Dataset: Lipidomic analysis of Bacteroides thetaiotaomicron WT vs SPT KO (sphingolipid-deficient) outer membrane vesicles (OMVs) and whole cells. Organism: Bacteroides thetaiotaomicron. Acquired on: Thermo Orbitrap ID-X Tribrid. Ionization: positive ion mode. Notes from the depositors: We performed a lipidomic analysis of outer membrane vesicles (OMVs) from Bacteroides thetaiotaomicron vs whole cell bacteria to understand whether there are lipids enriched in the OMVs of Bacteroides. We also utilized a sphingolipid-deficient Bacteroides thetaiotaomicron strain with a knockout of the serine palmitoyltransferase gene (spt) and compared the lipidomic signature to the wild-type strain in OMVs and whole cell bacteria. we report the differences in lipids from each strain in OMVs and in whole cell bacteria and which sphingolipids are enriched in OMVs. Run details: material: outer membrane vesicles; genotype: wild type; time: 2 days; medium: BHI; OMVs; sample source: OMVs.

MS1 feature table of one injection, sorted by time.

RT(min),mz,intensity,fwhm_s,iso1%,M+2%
4.24,415.183,3.7e5,2,19,-
4.24,419.118,2.9e5,3,21,-
4.24,335.165,2.9e5,2,17,-
4.24,255.279,2.2e5,2,19,-
4.24,487.105,2.0e5,3,21,-
4.24,433.133,1.9e5,2,14,-
4.24,383.156,1.8e5,2,20,-
4.24,563.091,1.6e5,3,20,-
4.24,330.210,1.4e5,2,-,-
4.24,680.332,1.4e5,2,42,-
4.24,401.167,1.4e5,2,19,-
4.24,685.288,1.3e5,2,38,-
4.24,669.323,1.2e5,2,38,-
4.24,513.114,1.1e5,3,32,-
4.24,363.310,8.9e4,2,-,-
4.24,753.275,8.5e4,2,37,-
4.24,549.076,8.3e4,3,29,-
4.24,429.289,8.2e4,2,-,-
4.24,691.305,8.0e4,2,43,-
4.24,425.135,7.8e4,4,-,-
4.24,410.167,7.6e4,2,-,-
4.24,717.314,7.4e4,2,51,-
4.24,555.092,7.2e4,4,-,-
4.24,647.341,7.1e4,2,-,-
4.24,433.193,6.5e4,3,-,-
4.24,437.128,5.4e4,3,-,-
4.24,1019.446,5.2e4,2,-,-
4.25,356.279,1.4e5,3,20,-
4.25,258.243,6.1e4,3,-,-
4.25,492.317,5.7e4,3,-,-
4.26,268.263,3.0e5,2,18,-
4.26,279.279,2.0e5,2,15,-
4.26,424.363,1.6e5,2,20,-
4.26,497.272,1.1e5,3,26,-
4.26,369.125,9.8e4,3,24,-
4.26,445.335,8.8e4,2,-,-
4.26,708.489,6.5e4,2,-,-
4.26,532.384,4.0e5,5,-,-
4.26,393.309,3.0e5,2,20,-
4.26,576.411,2.2e5,5,-,-
4.26,489.362,1.3e5,5,-,-
4.26,620.437,1.1e5,5,26,-
4.26,504.320,8.1e4,3,28,-
4.26,427.305,6.9e4,2,-,-
4.26,404.337,5.4e4,4,-,-
4.28,309.204,3.0e5,2,16,-
4.28,199.169,1.6e5,2,-,-
4.28,287.222,1.2e5,3,-,-
4.28,304.248,1.0e5,2,-,-
4.28,353.266,8.1e4,2,-,-
4.28,271.227,7.5e4,5,-,-
4.28,294.277,3.1e5,2,22,-
4.28,468.389,1.7e5,3,-,-
4.28,548.346,5.5e4,2,-,-
4.29,675.419,2.5e5,3,97,-
4.29,697.432,1.6e5,3,-,-
4.29,420.912,9.2e4,6,-,-
4.29,426.878,7.6e4,3,-,-
4.30,512.415,2.1e5,2,-,-
4.30,434.275,1.9e5,3,-,-
4.30,324.893,1.6e5,5,-,-
4.30,470.840,1.1e5,3,-,-
4.30,473.265,1.0e5,4,-,-
4.30,315.159,9.7e4,3,-,-
4.30,454.851,9.3e4,4,-,-
4.30,432.238,8.9e4,2,-,-
4.30,378.337,8.5e4,3,-,-
4.30,436.850,8.4e4,3,-,-
4.30,468.354,7.2e4,3,-,-
4.30,360.924,6.3e4,3,-,-
4.30,444.332,3.5e5,5,-,-
4.30,312.326,2.4e5,2,-,-
4.30,400.879,2.2e5,6,-,-
4.30,310.936,2.1e5,3,-,-
4.30,482.882,2.1e5,4,-,-
4.30,779.375,1.5e5,2,138,-
4.30,262.217,1.2e5,3,-,-
4.30,364.908,1.1e5,2,-,-
4.30,282.905,1.1e5,4,-,-
4.30,728.581,1.1e5,2,-,-
4.30,664.463,9.9e4,5,-,-
4.30,501.200,8.7e4,2,-,-
4.30,577.414,7.9e4,5,-,-
4.30,432.895,7.4e4,3,-,-
4.30,474.268,7.3e4,3,-,-
4.30,556.405,7.0e4,3,-,-
4.31,1068.647,3.5e5,2,61,-
4.31,546.400,2.6e5,2,29,-
4.31,1112.672,2.5e5,2,46,-
4.31,302.937,2.1e5,2,-,-
4.31,352.319,1.9e5,2,-,-
4.31,1156.698,1.7e5,3,86,-
4.31,533.388,1.5e5,4,-,-
4.31,400.306,1.5e5,3,-,-
4.31,234.950,1.4e5,2,-,-
4.31,487.185,1.4e5,2,-,-
4.31,590.426,1.4e5,3,-,-
4.31,298.311,1.4e5,2,-,-
4.31,346.908,1.3e5,3,-,-
4.31,288.922,1.3e5,3,-,-
